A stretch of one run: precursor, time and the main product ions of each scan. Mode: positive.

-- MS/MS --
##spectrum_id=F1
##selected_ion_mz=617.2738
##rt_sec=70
|Peak m/z|Relative intensity|
|---|---|
|540.0023|100|
|558.0209|75|
|477.9890|70|
|413.9809|44|
|331.9493|43|
|393.9753|40|
|455.9851|38|
|395.9636|34|
|353.9543|32|
|250.9086|31|
|289.9390|31|
|475.9895|29|
|182.0450|28|
|201.1242|27|
|457.9809|27|
|329.9602|27|
|415.9771|25|
|204.0898|24|
|309.9565|24|
|351.9535|24|
|460.2464|24|
|138.0529|23|
|186.0750|23|
|99.9991|23|
|188.0671|22|
|242.1461|22|
|205.0880|22|
|247.9370|21|
|311.9440|21|
|291.9382|21|
|436.1565|19|
|292.1007|19|
|490.1537|19|
|136.0452|18|
|182.9545|18|
|191.9591|18|

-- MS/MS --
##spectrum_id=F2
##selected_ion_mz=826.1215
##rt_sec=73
|Peak m/z|Relative intensity|
|---|---|
|622.0269|100|
|188.0699|59|
|623.0297|27|
|205.0955|24|
|189.0760|20|
|146.0627|9|
|621.9548|8|
|167.0344|8|
|204.0890|6|
|147.0625|5|
|159.0910|5|
|312.0706|4|
|487.3450|4|
|512.1525|4|
|645.0220|4|
|200.9632|4|
|621.7225|4|
|206.1006|4|
|477.9792|3|
|274.0930|3|
|540.0122|3|
|138.0552|3|
|144.0795|3|
|197.0305|3|
|232.0797|3|
|296.0777|3|
|436.2064|3|
|624.0369|3|
|207.1043|3|
|397.0342|3|
|394.9347|3|
|525.1635|3|
|558.0060|3|
|160.0746|3|
|187.1016|3|
|222.0252|3|

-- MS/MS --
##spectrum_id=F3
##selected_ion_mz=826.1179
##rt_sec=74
|Peak m/z|Relative intensity|
|---|---|
|622.0277|100|
|188.0710|49|
|623.0361|21|
|205.0955|11|
|189.0748|9|
|146.0586|6|
|159.0933|6|
|621.9088|5|
|227.0591|3|
|144.0881|3|
|344.1573|3|
|457.9994|3|
|232.0827|3|
|251.0960|3|
|320.0862|3|
|136.9642|2|
|190.9922|2|
|245.1094|2|
|496.4519|2|
|706.9279|2|
|115.9439|2|
|144.0586|2|
|186.0768|2|
|206.0967|2|
|316.1059|2|
|494.5724|2|
|255.1068|2|
|270.9922|2|
|283.0660|2|
|377.0904|2|
|142.0230|2|
|197.0556|2|
|422.0942|2|
|539.9971|2|
|633.0262|2|
|292.1065|2|

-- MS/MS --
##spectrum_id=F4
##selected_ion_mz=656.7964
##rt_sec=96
|Peak m/z|Relative intensity|
|---|---|
|274.0926|100|
|167.0345|57|
|197.0446|54|
|230.1140|40|
|121.0269|39|
|292.0995|31|
|426.2296|29|
|144.0648|28|
|204.0848|28|
|215.0550|27|
|172.0610|26|
|186.0785|26|
|215.1381|25|
|127.0358|24|
|179.0346|24|
|196.0618|20|
|276.1003|19|
|445.2477|19|
|275.0993|17|
|101.0732|17|
|214.0702|17|
|226.0739|17|
|120.0428|17|
|559.3126|16|
|256.0811|16|
|325.1868|16|
|332.1394|15|
|198.0503|15|
|444.2383|15|
|151.0370|14|
|178.0507|14|
|232.0817|14|
|126.0545|13|
|183.1485|13|
|257.0793|13|
|154.0494|13|

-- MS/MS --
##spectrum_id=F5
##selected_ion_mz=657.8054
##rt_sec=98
|Peak m/z|Relative intensity|
|---|---|
|215.1391|100|
|274.0922|58|
|444.2415|53|
|197.0454|45|
|204.0862|42|
|138.0549|37|
|315.1279|32|
|325.1888|31|
|167.0358|28|
|162.0556|27|
|230.1130|25|
|256.0793|25|
|121.0280|24|
|292.1010|24|
|426.2269|24|
|186.0739|23|
|150.0534|22|
|144.0666|22|
|316.1869|21|
|215.0581|20|
|331.1561|19|
|166.0531|18|
|126.0516|18|
|445.2462|17|
|214.0726|17|
|212.1063|16|
|232.0788|16|
|151.0422|16|
|416.2529|15|
|399.2281|15|
|640.3695|15|
|316.1306|14|
|326.1868|13|
|136.0382|13|
|196.0629|13|
|398.2399|13|

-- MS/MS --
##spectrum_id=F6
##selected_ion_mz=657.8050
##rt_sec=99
|Peak m/z|Relative intensity|
|---|---|
|274.0912|100|
|215.1376|68|
|444.2449|41|
|197.0450|36|
|167.0349|29|
|179.0323|24|
|126.0548|23|
|343.1962|22|
|204.0854|21|
|138.0551|19|
|426.2313|19|
|292.1031|18|
|325.1849|15|
|186.0754|15|
|445.2491|14|
|232.0820|14|
|214.0670|13|
|230.1090|13|
|275.0937|13|
|121.0300|11|
|400.2203|11|
|196.0578|11|
|331.1612|11|
|144.0667|11|
|182.0436|11|
|120.0450|11|
|215.0551|10|
|197.1252|10|
|151.0404|10|
|427.2275|9|
|178.0468|9|
|213.0897|9|
|168.0650|9|
|150.0544|9|
|185.0904|9|
|256.0829|8|

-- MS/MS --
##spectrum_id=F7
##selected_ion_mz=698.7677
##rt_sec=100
|Peak m/z|Relative intensity|
|---|---|
|274.0910|100|
|197.0453|31|
|167.0336|30|
|204.0870|28|
|292.1008|26|
|316.1306|24|
|186.0760|20|
|121.0285|19|
|247.1108|16|
|449.2039|15|
|256.0807|14|
|275.0949|14|
|446.2617|13|
|126.0545|12|
|185.0923|11|
|196.0606|11|
|203.1010|10|
|214.0707|10|
|366.1397|10|
|144.0641|10|
|179.0344|9|
|334.1424|9|
|232.0807|9|
|219.1317|8|
|215.0554|8|
|228.1315|8|
|151.0409|8|
|178.0493|7|
|428.2504|7|
|104.0527|7|
|329.1819|6|
|495.1772|6|
|116.0698|6|
|172.0591|6|
|168.0640|5|
|168.0395|5|

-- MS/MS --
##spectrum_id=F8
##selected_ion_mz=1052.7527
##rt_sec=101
|Peak m/z|Relative intensity|
|---|---|
|274.0911|100|
|204.0864|43|
|292.1017|40|
|197.0444|21|
|186.0761|17|
|167.0333|14|
|366.1396|14|
|275.0942|13|
|126.0547|11|
|495.1834|10|
|179.0339|9|
|293.1045|9|
|144.0658|8|
|657.2299|8|
|256.0804|7|
|530.2814|7|
|214.0700|7|
|196.0607|6|
|168.0668|6|
|121.0286|6|
|138.0543|6|
|178.0502|5|
|215.0540|5|
|713.3127|5|
|232.0815|5|
|276.0957|4|
|184.0596|4|
|732.3288|4|
|205.0879|4|
|1042.4991|4|
|528.1985|4|
|201.0877|3|
|731.3188|3|
|208.0566|3|
|496.1866|3|
|151.0362|3|

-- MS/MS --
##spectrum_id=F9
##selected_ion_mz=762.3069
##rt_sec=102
|Peak m/z|Relative intensity|
|---|---|
|274.0909|100|
|217.1181|75|
|204.0860|47|
|534.2745|46|
|179.0337|46|
|316.1038|45|
|167.0346|36|
|138.0530|33|
|292.1039|33|
|197.0455|27|
|231.0980|26|
|189.0861|25|
|186.0761|23|
|535.2833|21|
|126.0561|20|
|229.1179|19|
|182.0472|17|
|196.0600|16|
|151.0413|16|
|306.1644|15|
|219.1320|15|
|344.1807|15|
|256.0815|14|
|144.0651|12|
|201.1250|12|
|172.0618|12|
|178.0500|12|
|214.0706|12|
|203.1051|12|
|498.2567|12|
|417.1978|11|
|121.0274|11|
|334.1135|10|
|215.0592|10|
|298.0862|10|
|317.1057|10|

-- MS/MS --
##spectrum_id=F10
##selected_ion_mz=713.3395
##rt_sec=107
|Peak m/z|Relative intensity|
|---|---|
|274.0911|100|
|186.0763|42|
|204.0865|41|
|656.3593|40|
|167.0337|32|
|292.1035|27|
|197.0445|23|
|126.0545|23|
|183.1502|21|
|211.1431|20|
|657.3633|19|
|308.1957|19|
|121.0282|18|
|559.3071|15|
|179.0331|15|
|144.0654|14|
|196.0605|13|
|138.0545|12|
|275.0926|12|
|522.3268|11|
|256.0787|11|
|650.3805|11|
|214.0685|10|
|215.0546|10|
|391.2318|9|
|230.1138|8|
|168.0649|8|
|232.0822|8|
|409.2486|8|
|560.3106|7|
|421.2756|7|
|366.1403|7|
|154.0538|7|
|440.2498|6|
|537.2933|6|
|212.1447|6|

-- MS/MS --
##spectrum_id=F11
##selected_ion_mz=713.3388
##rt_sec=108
|Peak m/z|Relative intensity|
|---|---|
|274.0909|100|
|656.3631|52|
|204.0867|43|
|126.0548|42|
|197.0441|41|
|292.1020|33|
|167.0325|32|
|121.0288|29|
|186.0756|26|
|211.1433|25|
|657.3622|22|
|308.1945|22|
|183.1491|20|
|144.0656|20|
|138.0538|20|
|256.0811|14|
|275.0943|13|
|559.3073|12|
|150.0556|12|
|196.0613|12|
|537.3022|12|
|179.0330|12|
|172.0603|11|
|205.0887|11|
|232.0795|11|
|409.2395|11|
|214.0713|10|
|168.0652|10|
|238.0705|10|
|522.3306|10|
|184.0587|10|
|393.2862|9|
|650.3830|9|
|168.0390|9|
|215.0550|9|
|504.3149|8|

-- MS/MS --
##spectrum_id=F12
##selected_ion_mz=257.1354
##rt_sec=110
|Peak m/z|Relative intensity|
|---|---|
|163.0725|100|
|151.0732|32|
|164.0765|26|
|168.0464|13|
|152.0757|12|
|151.0456|9|
|120.0802|9|
|130.0624|9|
|214.0611|8|
|126.0351|8|
|91.0581|8|
|116.0669|7|
|195.0870|7|
|124.0599|7|
|98.9801|7|
|104.0417|7|
|165.0814|7|
|169.0608|7|
|188.0868|7|
|163.0377|7|
|118.0591|6|
|132.0795|6|
|182.0533|6|
|177.0794|6|
|160.0393|6|
|201.0790|6|
|152.1035|6|
|86.0310|5|
|213.0586|5|
|181.0775|5|
|184.0848|5|
|96.0443|5|
|108.0879|5|
|115.0579|5|
|135.0344|5|
|154.0312|5|

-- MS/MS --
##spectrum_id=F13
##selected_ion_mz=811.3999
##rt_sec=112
|Peak m/z|Relative intensity|
|---|---|
|274.0914|100|
|204.0864|49|
|186.0766|28|
|197.0449|26|
|751.4341|25|
|292.1021|23|
|126.0549|22|
|215.1388|22|
|167.0329|20|
|275.0938|15|
|144.0663|13|
|138.0545|12|
|752.4377|12|
|179.0341|11|
|211.1439|10|
|214.0716|8|
|196.0611|8|
|256.0801|8|
|308.1967|8|
|183.1483|8|
|215.0546|8|
|121.0289|7|
|168.0664|7|
|366.1396|7|
|650.3874|6|
|537.3036|6|
|733.4238|6|
|495.1799|6|
|638.3493|6|
|232.0803|6|
|205.0883|5|
|151.0382|5|
|522.3306|5|
|293.1039|5|
|620.3387|5|
|182.0469|4|

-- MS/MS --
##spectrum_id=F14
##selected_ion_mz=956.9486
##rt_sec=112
|Peak m/z|Relative intensity|
|---|---|
|274.0923|100|
|292.1021|25|
|204.0858|18|
|167.0336|15|
|275.0953|14|
|186.0761|12|
|197.0444|10|
|751.4352|9|
|256.0807|8|
|126.0547|7|
|215.1382|7|
|179.0343|6|
|215.0554|5|
|121.0282|5|
|214.0712|5|
|138.0545|4|
|495.1812|4|
|752.4338|4|
|196.0598|4|
|293.1077|4|
|232.0812|4|
|366.1393|3|
|144.0653|3|
|205.0906|3|
|852.4895|3|
|276.0944|3|
|657.2271|3|
|545.2982|3|
|650.3862|3|
|168.0656|2|
|211.1441|2|
|733.4301|2|
|172.0605|2|
|308.1919|2|
|638.3583|2|
|496.1872|2|

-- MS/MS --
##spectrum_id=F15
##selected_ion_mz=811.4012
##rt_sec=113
|Peak m/z|Relative intensity|
|---|---|
|274.0919|100|
|204.0865|50|
|186.0760|34|
|126.0545|33|
|292.1017|32|
|215.1387|28|
|167.0336|25|
|751.4355|21|
|144.0646|20|
|138.0547|19|
|197.0444|19|
|211.1440|17|
|121.0285|16|
|275.0965|14|
|308.1977|13|
|256.0807|12|
|752.4363|12|
|168.0653|11|
|366.1393|11|
|215.0553|10|
|650.3829|9|
|214.0711|9|
|183.1485|8|
|196.0617|8|
|232.0792|7|
|205.0896|7|
|179.0326|7|
|638.3469|6|
|495.1792|6|
|238.0727|6|
|293.1037|6|
|733.4216|5|
|151.0391|5|
|178.0507|5|
|409.2453|5|
|651.3878|5|

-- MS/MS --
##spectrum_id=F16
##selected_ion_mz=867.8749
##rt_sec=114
|Peak m/z|Relative intensity|
|---|---|
|274.0904|100|
|151.0395|38|
|292.0995|36|
|204.0854|35|
|167.0332|30|
|545.2952|26|
|144.0643|23|
|186.0767|23|
|213.1241|23|
|126.0547|20|
|275.0942|19|
|787.4146|17|
|179.0340|15|
|197.0420|15|
|214.0735|14|
|215.1420|14|
|257.0890|13|
|232.0814|13|
|215.0552|13|
|154.0511|12|
|852.4863|12|
|86.0957|12|
|168.0620|12|
|426.2413|11|
|366.1384|11|
|574.2805|11|
|312.1935|10|
|184.0633|10|
|293.1025|10|
|427.2377|9|
|791.4004|9|
|256.0829|9|
|312.1593|9|
|180.0330|9|
|216.0894|9|
|528.2633|9|

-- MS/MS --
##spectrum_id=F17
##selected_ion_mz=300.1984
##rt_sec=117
|Peak m/z|Relative intensity|
|---|---|
|163.0725|100|
|177.0884|16|
|195.0992|11|
|202.1073|9|
|102.0905|8|
|145.0507|6|
|159.0648|6|
|123.1174|4|
|209.1124|4|
|216.1248|4|
|151.0726|4|
|81.0714|3|
|203.1105|3|
|115.0398|3|
|207.0975|2|
|132.0817|2|
|87.0455|2|
|165.0904|2|
|99.0445|2|
|184.1692|2|
|179.1031|2|
|176.0942|2|
|159.0912|2|
|95.0850|2|
|242.1407|2|
|100.0434|2|
|127.0678|2|
|170.1032|2|
|177.0521|2|
|245.1481|2|
|136.0624|1|
|164.0733|1|
|227.1319|1|
|142.0681|1|
|169.0967|1|
|110.0723|1|

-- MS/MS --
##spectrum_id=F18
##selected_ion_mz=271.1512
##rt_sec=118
|Peak m/z|Relative intensity|
|---|---|
|163.0730|100|
|151.0731|19|
|177.0862|15|
|178.1228|15|
|171.0812|8|
|164.0720|7|
|153.0215|6|
|174.0911|6|
|179.1257|6|
|195.1012|6|
|150.0887|5|
|183.0844|5|
|159.0357|5|
|96.0599|5|
|209.1136|5|
|150.0576|5|
|175.1080|5|
|134.0493|4|
|141.0683|4|
|145.0482|4|
|147.0439|4|
|194.0620|4|
|153.0625|4|
|202.1025|4|
|202.1247|4|
|190.1301|4|
|132.0782|4|
|180.0677|4|
|105.0648|3|
|146.0651|3|
|154.0181|3|
|167.1039|3|
|170.1085|3|
|203.1180|3|
|97.0480|3|
|109.0819|3|

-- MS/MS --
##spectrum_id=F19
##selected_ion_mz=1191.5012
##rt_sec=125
|Peak m/z|Relative intensity|
|---|---|
|462.2665|100|
|480.2767|69|
|498.2871|59|
|463.2694|30|
|481.2800|19|
|499.2905|18|
|516.2987|15|
|1013.5767|14|
|1031.5879|12|
|337.2516|9|
|1111.5432|9|
|1032.5922|8|
|464.2679|7|
|1014.5794|7|
|482.2781|6|
|1112.5499|6|
|500.2890|5|
|517.3007|4|
|1015.5778|4|
|478.2581|3|
|338.2549|3|
|995.5685|3|
|1093.5305|3|
|1113.5441|3|
|1033.5925|2|
|996.5699|2|
|126.0215|2|
|465.2664|2|
|1094.5354|2|
|514.2813|2|
|1191.5046|2|
|319.2398|2|
|483.2781|2|
|460.2475|2|
|496.2689|2|
|596.2529|2|

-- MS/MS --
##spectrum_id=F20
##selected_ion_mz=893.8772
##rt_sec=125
|Peak m/z|Relative intensity|
|---|---|
|462.2661|100|
|480.2764|38|
|463.2692|26|
|498.2872|25|
|337.2513|18|
|481.2789|11|
|499.2897|8|
|464.2666|8|
|338.2544|6|
|319.2412|5|
|516.2981|4|
|126.0209|4|
|482.2790|3|
|208.0634|3|
|227.1423|3|
|500.2893|3|
|478.2595|2|
|465.2673|2|
|517.2999|2|
|199.1471|2|
|460.2466|1|
|479.2623|1|
|320.2428|1|
|213.1632|1|
|335.2298|1|
|483.2837|1|

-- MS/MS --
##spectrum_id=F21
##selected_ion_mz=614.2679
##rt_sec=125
|Peak m/z|Relative intensity|
|---|---|
|462.2658|100|
|337.2512|42|
|463.2695|32|
|480.2767|19|
|126.0213|11|
|338.2543|10|
|319.2411|10|
|464.2661|9|
|208.0627|9|
|227.1420|8|
|481.2785|6|
|209.1318|5|
|199.1466|5|
|227.1812|5|
|498.2839|4|
|213.1615|4|
|159.1173|3|
|320.2424|3|
|229.1600|3|
|536.2328|3|
|352.1572|3|
|241.1952|3|
|499.2875|2|
|520.2655|2|
|211.1470|2|
|355.2654|2|
|339.2584|2|
|368.1860|2|
|465.2694|2|
|484.2449|2|
|482.2755|2|
|225.1639|2|
|148.0036|2|
|241.1589|2|
|210.1364|2|
|248.0949|2|

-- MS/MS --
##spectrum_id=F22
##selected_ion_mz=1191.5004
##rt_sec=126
|Peak m/z|Relative intensity|
|---|---|
|480.2747|100|
|462.2642|92|
|498.2863|43|
|481.2800|39|
|463.2722|32|
|499.2880|22|
|482.2749|11|
|337.2490|11|
|464.2654|10|
|126.0195|10|
|338.2601|10|
|516.2911|10|
|1032.5817|8|
|355.2600|8|
|1013.5730|8|
|243.0911|7|
|1031.5865|7|
|478.2574|7|
|1111.5359|7|
|583.2524|6|
|1112.5386|6|
|537.2010|5|
|476.8073|5|
|490.7661|5|
|296.2521|5|
|480.1090|5|
|1014.5849|5|
|494.2063|5|
|215.1402|5|
|455.2158|5|
|538.2764|5|
|835.3807|5|
|474.2785|5|
|869.3198|5|
|105.0740|4|
|241.1119|4|

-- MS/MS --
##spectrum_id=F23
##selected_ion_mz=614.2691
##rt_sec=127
|Peak m/z|Relative intensity|
|---|---|
|462.2643|100|
|337.2515|41|
|463.2690|29|
|480.2751|21|
|319.2395|18|
|126.0214|18|
|338.2553|12|
|464.2661|9|
|227.1425|9|
|208.0635|9|
|213.1614|8|
|148.0032|7|
|481.2818|7|
|187.1476|5|
|131.0859|5|
|209.1346|5|
|107.0881|5|
|265.1814|5|
|320.2454|5|
|463.1837|4|
|189.1287|4|
|228.1343|4|
|210.0584|4|
|185.1338|4|
|160.0416|4|
|352.1548|4|
|161.1296|4|
|227.1783|4|
|255.1701|4|
|159.1176|4|
|516.2992|4|
|262.1125|4|
|465.2720|3|
|498.2783|3|
|502.2532|3|
|200.1545|3|

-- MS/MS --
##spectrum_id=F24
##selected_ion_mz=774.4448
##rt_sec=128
|Peak m/z|Relative intensity|
|---|---|
|480.2766|100|
|462.2661|53|
|126.0216|52|
|481.2791|29|
|337.2515|28|
|355.2622|22|
|463.2685|18|
|498.2865|12|
|482.2773|9|
|319.2415|8|
|338.2558|7|
|208.0640|7|
|159.1170|6|
|356.2637|6|
|464.2673|5|
|499.2899|4|
|161.1321|4|
|450.2666|4|
|314.1428|3|
|199.1488|3|
|300.1267|3|
|175.1471|2|
|309.2571|2|
|483.2790|2|
|147.1164|2|
|213.1626|2|
|177.1275|2|
|173.1314|2|
|241.1580|2|
|373.2700|2|
|185.1310|2|
|108.0107|2|
|320.2426|2|
|128.0190|2|
|288.1250|2|
|516.2972|2|

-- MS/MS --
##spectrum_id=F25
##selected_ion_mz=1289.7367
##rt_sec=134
|Peak m/z|Relative intensity|
|---|---|
|462.2658|100|
|498.2874|80|
|480.2765|78|
|1031.5867|44|
|516.2976|39|
|463.2698|36|
|481.2798|24|
|1032.5894|24|
|499.2890|21|
|517.2976|12|
|1033.5912|12|
|337.2519|12|
|464.2664|10|
|500.2868|9|
|482.2794|8|
|1034.5929|7|
|1013.5781|4|
|538.2776|4|
|518.2985|3|
|465.2692|3|
|1014.5824|3|
|319.2424|2|
|481.2121|2|
|208.0628|2|
|1035.5880|2|
|338.2541|2|
|501.2960|2|
|519.3050|2|
|1033.4520|2|
|1016.5767|2|
|1015.5869|2|
|420.2261|1|
|483.2748|1|
|227.1378|1|
|995.5549|1|
|1013.4804|1|

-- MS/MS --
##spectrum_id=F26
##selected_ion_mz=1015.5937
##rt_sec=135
|Peak m/z|Relative intensity|
|---|---|
|462.2661|100|
|463.2684|32|
|480.2743|30|
|337.2508|22|
|498.2880|19|
|481.2773|16|
|464.2693|10|
|499.2899|9|
|516.2968|8|
|338.2529|6|
|319.2404|6|
|500.2972|5|
|482.2807|5|
|208.0644|4|
|465.2769|4|
|498.1892|3|
|126.0203|3|
|227.1792|3|
|108.0506|3|
|500.2063|2|
|499.2494|2|
|213.1583|2|
|320.2501|2|
|352.1477|2|
|538.2862|2|
|320.1426|2|
|188.1106|2|
|340.2670|2|
|483.2784|2|
|501.2391|2|
|476.2468|2|
|1015.5795|2|
|339.2622|2|
|348.1807|2|
|518.3023|2|
|147.1155|2|

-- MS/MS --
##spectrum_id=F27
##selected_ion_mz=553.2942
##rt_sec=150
|Peak m/z|Relative intensity|
|---|---|
|553.2910|100|
|130.0494|46|
|331.1905|45|
|144.1003|28|
|119.0832|28|
|143.0859|24|
|131.0864|24|
|229.1571|24|
|117.0673|22|
|106.0677|20|
|160.0424|20|
|187.1459|20|
|133.1002|20|
|163.0788|19|
|122.0269|19|
|137.0594|18|
|161.1319|18|
|145.1019|18|
|107.0856|17|
|159.1158|16|
|121.0991|16|
|164.0341|16|
|85.0253|16|
|130.0877|15|
|424.2584|15|
|406.2089|15|
|105.0694|15|
|236.0494|15|
|453.2923|14|
|211.1410|14|
|197.0780|13|
|263.1462|13|
|201.1652|13|
|155.0529|13|
|189.0472|13|
|184.0755|13|

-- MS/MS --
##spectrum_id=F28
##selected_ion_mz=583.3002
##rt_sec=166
|Peak m/z|Relative intensity|
|---|---|
|218.1534|100|
|219.1580|16|
|184.0726|12|
|190.1231|6|
|567.2609|5|
|215.1391|4|
|558.0215|4|
|174.0950|3|
|391.2390|3|
|568.2754|3|
|509.2273|3|
|563.3093|3|
|282.1927|3|
|95.0496|3|
|343.1408|3|
|146.1680|2|
|111.0751|2|
|123.1168|2|
|175.0803|2|
|189.1179|2|
|221.0263|2|
|324.6624|2|
|91.0562|2|
|188.1103|2|
|319.0890|2|
|581.3118|2|
|86.0957|2|
|79.0527|2|
|148.0048|2|
|199.1177|2|
|383.3381|2|
|495.1953|2|
|172.9932|2|
|323.0425|2|
|339.1258|2|
|102.0908|2|

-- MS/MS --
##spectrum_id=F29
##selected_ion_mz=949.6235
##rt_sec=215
|Peak m/z|Relative intensity|
|---|---|
|496.3380|100|
|184.0733|29|
|497.3406|23|
|104.1073|22|
|498.3469|6|
|478.3292|6|
|185.0779|4|
|479.3395|3|
|258.1075|3|
|518.3228|2|
|313.2721|2|
|105.1110|2|
|499.3390|2|
|496.2208|2|
|459.2466|1|

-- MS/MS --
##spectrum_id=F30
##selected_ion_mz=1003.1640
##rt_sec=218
|Peak m/z|Relative intensity|
|---|---|
|496.3387|100|
|518.3204|78|
|104.1070|41|
|184.0735|31|
|497.3420|30|
|459.2479|24|
|519.3232|22|
|991.6714|11|
|992.6721|10|
|460.2506|9|
|478.3305|7|
|498.3472|5|
|508.3385|4|
|520.3278|4|
|510.3534|3|
|599.4363|3|
|105.1096|3|
|479.3325|3|
|993.6753|2|
|185.0758|2|
|313.2702|2|
|86.0967|2|
|509.3445|1|
|499.3433|1|
|521.3254|1|
|258.1087|1|
|460.2094|1|
|480.3300|1|
|511.3572|1|

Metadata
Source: Mus musculus
Mass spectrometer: impact
Sample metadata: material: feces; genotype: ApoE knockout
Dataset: ApoE-Knockout Mice Hypoxia Antibiotics
Keywords: Fecal, Mouse, Hypoxia
